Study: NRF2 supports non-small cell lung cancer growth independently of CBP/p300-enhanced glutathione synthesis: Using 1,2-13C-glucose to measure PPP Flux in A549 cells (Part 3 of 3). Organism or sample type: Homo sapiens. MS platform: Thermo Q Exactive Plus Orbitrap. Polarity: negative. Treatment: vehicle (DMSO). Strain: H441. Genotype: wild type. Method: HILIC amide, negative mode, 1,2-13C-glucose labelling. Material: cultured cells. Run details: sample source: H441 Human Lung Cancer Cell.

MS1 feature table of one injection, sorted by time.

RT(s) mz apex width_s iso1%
305 146.045 4.5e5 3 -
305 122.984 4.7e6 2 3
305 345.027 9.1e5 4 71
305 324.083 7.6e5 6 -
305 169.039 6.0e5 3 -
305 137.027 5.9e5 5 -
305 304.079 4.6e5 2 -
305 196.976 2.9e6 2 -
305 411.131 1.6e6 3 17
305 195.050 1.4e6 4 -
305 594.197 1.0e6 2 -
305 791.279 9.9e5 3 31
305 154.061 7.0e5 5 -
305 243.077 6.4e5 4 -
305 618.623 5.6e5 3 60
305 60.520 5.2e5 4 -
305 646.168 4.5e5 4 -
305 218.035 4.1e5 4 -
305 196.054 3.6e5 4 -
305 445.091 3.6e5 3 -
305 529.096 3.3e5 3 -
306 197.057 2.7e6 5 -
306 225.064 2.6e6 3 6
306 436.560 1.4e6 3 61
306 116.006 1.2e6 4 -
306 527.591 1.1e6 3 55
306 165.040 8.7e5 4 -
306 463.102 7.1e5 4 -
306 430.036 6.8e5 4 -
306 289.116 4.8e5 2 -
306 351.109 4.5e5 3 -
306 225.999 3.6e5 2 -
306 435.557 2.1e6 3 66
306 344.024 1.9e6 4 -
306 344.525 1.3e6 4 -
306 72.992 1.1e6 3 -
306 262.025 1.0e6 4 -
306 527.090 9.2e5 3 -
306 166.043 7.5e5 5 -
306 429.032 5.5e5 5 -
306 149.008 5.0e5 3 -
306 189.003 3.7e5 4 -
306 122.984 4.6e6 3 3
306 426.023 2.3e6 5 -
306 427.026 1.4e6 5 -
306 272.054 5.8e5 6 -
306 137.024 3.5e5 4 -
306 690.058 3.4e5 4 62
306 428.029 1.0e6 5 -
306 346.031 6.8e5 3 -
306 689.055 4.2e5 4 -
307 133.017 2.3e6 4 -
307 91.030 1.5e6 4 -
307 167.971 5.6e5 5 -
307 133.021 4.8e5 4 -
307 74.024 4.6e5 95 -
307 619.125 4.0e5 3 -
307 171.910 4.0e5 4 -
307 505.989 4.4e6 7 -
307 506.992 2.8e6 7 -
307 510.002 1.2e6 7 -
307 508.999 1.2e6 7 -
307 132.963 9.2e5 6 -
307 88.039 2.4e6 5 -
307 507.995 1.9e6 7 -
307 259.141 4.2e5 3 -
307 259.023 1.2e6 3 -
307 155.915 4.7e5 6 -
307 275.009 3.9e5 2 -
308 133.019 9.9e5 4 -
308 320.063 5.9e5 3 -
308 273.002 5.6e5 3 -
308 302.052 3.6e5 3 -
308 135.029 1.0e6 5 -
308 274.141 3.3e5 5 -
308 289.010 4.4e5 2 -
308 113.023 3.5e5 3 -
308 291.017 3.3e5 2 -
308 579.027 9.0e5 2 33
308 115.030 7.8e5 2 -
308 381.546 7.7e5 2 62
308 583.041 6.5e5 2 -
308 177.031 5.0e5 2 -
308 380.543 4.1e5 2 62
308 353.068 3.4e5 2 -
309 581.034 1.8e6 2 43
309 290.013 8.2e5 2 40
309 349.054 4.8e5 2 -
309 584.044 4.1e5 2 -
309 585.047 3.7e5 2 28
309 277.024 4.9e5 11 -
310 87.008 6.5e5 10 -
310 133.064 4.2e5 3 -
310 127.000 2.3e6 5 -
310 422.088 2.3e6 2 22
310 114.055 1.9e6 124 -
310 133.008 4.6e5 4 -
310 114.935 7.8e5 1 -
310 243.895 7.6e5 5 -
310 239.016 5.6e5 4 -
311 91.030 1.2e6 7 7
311 134.017 4.6e6 4 -
312 89.023 2.6e6 1 -
312 156.981 5.7e5 14 -
313 96.959 4.0e5 5 -
313 240.966 1.4e6 2 6
313 485.972 1.2e6 4 -
313 403.999 9.8e5 5 -
313 184.985 8.7e5 14 -
313 405.002 6.3e5 6 -
313 406.005 4.8e5 5 -
313 482.962 4.1e6 5 -
313 483.965 2.4e6 4 -
313 402.995 1.6e6 5 -
313 484.968 1.5e6 5 -
313 61.987 1.2e6 6 -
313 486.975 1.1e6 4 18
313 133.016 1.2e6 2 -
313 154.974 5.7e5 13 -
314 425.081 2.2e6 3 17
314 407.009 3.8e5 5 27
314 133.008 4.8e5 4 -
314 88.039 2.2e6 5 -
314 133.008 4.1e5 7 -
315 172.957 2.9e6 2 -
315 196.994 1.9e6 2 3
315 174.946 1.6e6 12 -
315 316.060 9.4e5 2 36
315 396.602 8.4e5 2 33
315 67.906 6.9e5 2 -
315 186.992 6.2e5 14 -
315 633.127 6.2e5 3 30
315 304.061 4.7e5 2 -
315 154.947 4.6e5 2 -
315 307.069 4.1e5 2 30
315 221.030 3.4e5 2 -
315 173.957 3.4e5 2 -
315 306.066 9.4e5 3 -
315 333.029 6.4e5 2 35
315 272.089 5.5e5 2 -
316 117.009 4.2e5 2 -
316 111.008 1.4e6 15 -
316 155.001 3.2e6 11 -
316 89.023 2.7e6 6 -
316 263.005 5.7e5 3 -
316 133.062 3.8e5 7 -
317 111.008 1.5e6 1 -
317 127.000 2.0e6 2 -
317 88.039 2.0e6 1 -
318 60.992 2.2e6 6 -
318 61.987 1.4e6 4 -
318 130.086 1.1e6 4 -
318 114.935 4.1e5 2 -
318 186.964 4.0e5 7 -
318 91.030 1.3e6 3 -
318 288.950 5.2e5 11 -
318 158.938 4.2e5 55 -
319 88.039 2.1e6 3 -
319 194.946 5.3e5 8 -
319 114.935 5.1e5 1 -
319 155.001 3.3e6 2 -
319 481.978 1.4e6 5 -
319 176.935 4.8e5 7 -
320 196.894 6.9e5 6 -
320 483.984 3.6e5 4 -
320 89.023 2.7e6 1 -
320 111.008 1.9e6 3 -
321 252.999 6.6e5 3 11
321 112.011 5.5e5 13 -
321 482.981 5.3e5 5 -
321 402.011 3.5e5 5 33
321 343.002 6.2e5 6 -
321 133.064 3.7e5 3 -
321 338.989 8.7e5 9 -
321 134.017 4.5e6 2 -
321 127.000 2.2e6 5 4
321 159.113 1.8e6 3 8
321 91.030 1.2e6 3 -
321 171.910 6.9e5 7 -
322 340.996 2.4e6 10 8
322 117.009 4.3e5 6 -
322 173.008 6.0e5 10 13
322 111.008 2.2e6 3 -
322 243.895 4.1e5 7 -
323 88.039 2.1e6 5 -
323 61.987 1.7e6 5 -
323 89.023 2.9e6 1 -
323 132.964 6.5e5 3 11
323 133.019 6.4e5 1 -
324 255.107 9.3e5 4 9
324 133.008 8.3e5 4 -
324 271.082 5.0e5 4 -
324 174.101 3.8e5 4 -
324 293.063 3.3e5 4 -
324 136.023 1.5e6 28 -
324 166.043 3.6e5 6 -
324 117.009 7.8e5 12 -
324 133.018 7.3e5 10 -
324 156.077 4.6e5 3 -
325 131.082 4.5e6 5 7
325 133.063 6.7e5 3 -
325 123.901 6.2e5 12 -
325 165.040 4.3e5 8 -
325 91.030 1.3e6 11 -
325 133.008 6.3e5 5 -
325 135.029 1.1e6 3 -
325 195.050 6.8e5 12 -
326 61.987 2.3e6 3 -
326 116.927 1.2e6 12 -
326 89.023 3.0e6 2 -
326 196.994 4.7e5 3 -
326 88.039 1.9e6 2 -
326 111.008 1.4e6 2 -
326 306.077 8.0e5 6 -
326 155.001 3.7e6 13 -
327 78.958 2.6e6 2 -
327 119.016 1.1e6 7 6
327 132.963 5.3e5 3 -
327 119.034 4.8e5 35 -
327 133.008 5.4e5 6 -
327 111.008 2.1e6 1 -
328 113.014 6.5e5 14 -
328 78.958 2.6e6 4 -
329 127.000 2.0e6 9 -
329 133.016 1.2e6 1 -
329 133.063 4.9e5 3 -
330 60.992 1.5e6 5 -
330 111.008 2.5e6 3 -
330 112.011 6.6e5 10 -
330 133.062 4.7e5 3 -
330 112.984 4.5e5 49 -
331 119.034 4.8e5 3 -
331 89.023 2.9e6 6 -
331 88.039 1.9e6 4 -
332 111.008 2.4e6 1 -
332 78.958 2.2e6 1 -
332 127.000 2.0e6 7 -
332 61.987 2.3e6 3 -
332 132.963 4.6e5 4 -
333 60.018 4.5e5 2 -
333 133.008 4.2e5 6 -
334 61.987 2.4e6 1 -
334 113.014 7.9e5 6 -
334 91.030 1.2e6 3 -
334 119.034 3.8e5 3 -
334 155.001 3.6e6 3 -
334 194.029 2.3e6 32 -
334 133.018 4.6e5 17 -
334 205.035 4.5e5 58 -
334 236.988 4.3e5 33 -
334 78.958 2.2e6 3 -
334 116.927 1.8e6 7 -
335 195.033 1.8e6 30 16
335 87.007 4.8e5 8 -
335 82.953 1.6e6 12 -
335 133.009 3.3e5 2 -
336 111.008 2.7e6 5 -
336 61.987 2.5e6 3 -
336 112.011 8.7e5 24 -
336 133.063 4.4e5 7 -
336 155.001 3.6e6 3 -
336 78.958 2.1e6 4 -
336 133.008 3.9e5 5 -
337 82.953 1.9e6 2 -
338 111.008 2.6e6 3 -
338 91.030 1.1e6 1 -
339 117.009 4.6e5 3 -
340 61.987 2.8e6 4 -
340 89.023 2.6e6 3 -
340 78.958 1.8e6 1 -
340 87.007 5.1e5 27 -
340 132.963 4.6e5 8 -
340 119.034 3.9e5 6 -
340 61.987 2.8e6 1 -
340 82.953 2.2e6 3 -
340 127.000 1.9e6 4 -
340 78.958 1.9e6 2 -
340 133.064 4.5e5 2 -
341 168.989 3.2e6 39 -
341 117.009 4.7e5 1 -
341 91.030 1.2e6 9 -
342 178.972 5.7e5 67 -
342 155.001 3.7e6 5 -
342 111.008 2.4e6 5 -
342 82.953 2.0e6 1 -
342 113.014 7.6e5 8 -
342 78.958 1.8e6 4 -
343 133.008 3.8e5 8 -
343 82.953 2.1e6 1 -
345 155.001 3.8e6 3 -
345 119.016 9.9e5 13 -
345 127.000 2.0e6 6 -
345 65.013 1.1e6 54 -
345 133.008 4.5e5 7 -
345 119.034 3.7e5 2 -
345 61.987 3.4e6 1 -
345 82.953 2.5e6 2 -
345 88.039 1.9e6 4 -
345 71.013 5.8e5 8 -
346 133.063 4.1e5 4 12
346 89.023 2.7e6 6 -
346 78.958 1.7e6 6 -
347 157.086 3.4e5 355 -
347 82.953 2.4e6 1 -
347 132.964 4.5e5 5 11
347 155.001 3.7e6 2 -
347 61.987 3.5e6 2 -
347 130.086 1.1e6 4 -
347 117.009 5.0e5 5 -
347 133.008 4.0e5 8 -
348 89.023 2.5e6 3 -
349 82.953 2.5e6 1 -
349 133.016 8.9e5 3 -
349 343.995 7.6e5 17 13
349 154.946 3.7e5 17 -
350 117.009 4.6e5 2 -
351 88.039 1.7e6 2 -
351 82.953 2.7e6 1 -
351 89.023 2.6e6 6 -
351 133.063 4.5e5 7 11
352 78.958 1.5e6 2 -
352 113.014 6.6e5 10 -
352 117.009 5.1e5 2 -
352 82.953 2.7e6 1 -
352 91.030 1.1e6 7 -
352 136.023 1.0e6 37 -
353 127.000 1.8e6 3 -
353 133.018 4.1e5 2 -
353 117.009 4.8e5 2 -
354 82.953 2.8e6 3 -
354 111.008 1.8e6 3 -
354 84.950 1.1e6 23 -
354 119.016 9.1e5 6 -
354 117.928 4.4e5 22 -
354 71.013 5.6e5 4 -
354 132.963 4.4e5 4 -
354 133.008 3.9e5 7 -
355 61.987 4.2e6 8 -
356 82.953 2.8e6 1 -
356 111.008 1.6e6 2 -
356 133.017 7.8e5 3 -
357 82.953 2.8e6 1 -
357 88.039 1.7e6 1 -
357 135.029 1.1e6 17 -
357 119.034 4.3e5 12 -
357 127.000 1.7e6 5 -
357 119.016 8.3e5 2 -
358 91.030 1.1e6 3 -
358 113.014 4.1e5 2 -
358 111.008 1.4e6 3 -
358 89.023 2.4e6 2 -
358 133.063 4.5e5 5 9
359 154.946 5.0e5 8 -
359 82.953 3.0e6 2 -
359 88.039 1.7e6 3 -
359 78.958 1.4e6 2 -
359 94.979 6.9e5 74 -
359 71.013 5.7e5 4 -
359 117.009 5.4e5 9 -
359 113.014 4.3e5 7 -
359 133.008 4.2e5 1 -
360 84.950 1.1e6 4 -
360 119.034 4.7e5 2 -
360 158.911 3.7e5 36 -
360 132.965 4.1e5 3 -
360 78.958 1.3e6 1 -
360 130.086 1.1e6 12 -
361 133.017 8.6e5 1 -
361 154.946 5.3e5 2 -
361 133.019 4.5e5 1 -
361 133.063 4.3e5 5 -
361 119.034 4.2e5 4 -
362 134.894 1.4e6 1 -
362 210.931 9.3e5 2 -
362 220.971 5.1e5 2 -
362 136.891 4.9e5 1 -
362 173.003 3.7e5 1 -
362 127.000 1.8e6 6 -
362 119.016 9.2e5 5 -
362 115.039 4.7e5 135 -
362 133.008 4.0e5 5 -
362 82.953 3.1e6 4 -
362 78.958 1.2e6 3 -
362 133.063 4.3e5 2 -
362 117.928 4.1e5 23 -
363 61.017 5.0e6 1 -
363 71.013 5.5e5 3 -
363 88.039 1.7e6 6 -
364 61.987 5.0e6 4 -
364 133.008 3.9e5 9 -
364 89.023 2.4e6 1 -
364 71.013 5.1e5 28 -
364 78.958 1.2e6 1 -
364 147.029 5.8e5 58 -
365 119.034 5.1e5 3 -
365 78.958 1.2e6 3 -
365 132.963 3.9e5 6 -
365 117.009 4.0e5 13 -
366 82.953 2.9e6 1 -
366 135.029 1.3e6 9 -
